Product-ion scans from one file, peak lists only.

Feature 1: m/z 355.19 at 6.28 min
218.87	999
220.05	683
262.00	499
205.63	463
100.45	434
203.34	430
110.97	394
270.77	386
83.37	367

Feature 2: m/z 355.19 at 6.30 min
308.90	999
83.38	779
335.25	752
73.68	677
115.93	657
73.69	634
110.71	602
103.90	585

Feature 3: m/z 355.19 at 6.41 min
218.87	999
220.06	317
72.86	248
224.36	245
330.78	243
68.83	241
56.60	229
103.15	222
94.49	218
75.92	211
52.97	208

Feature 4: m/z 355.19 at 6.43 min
218.87	999
308.90	860
355.19	811
220.05	664
192.47	555
51.76	554
67.98	479
50.41	467
51.43	463

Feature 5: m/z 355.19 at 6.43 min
218.87	999
151.12	194
220.06	188
103.15	183
88.87	181
82.50	169
280.53	165
82.37	161
55.71	159
51.38	149
270.41	145
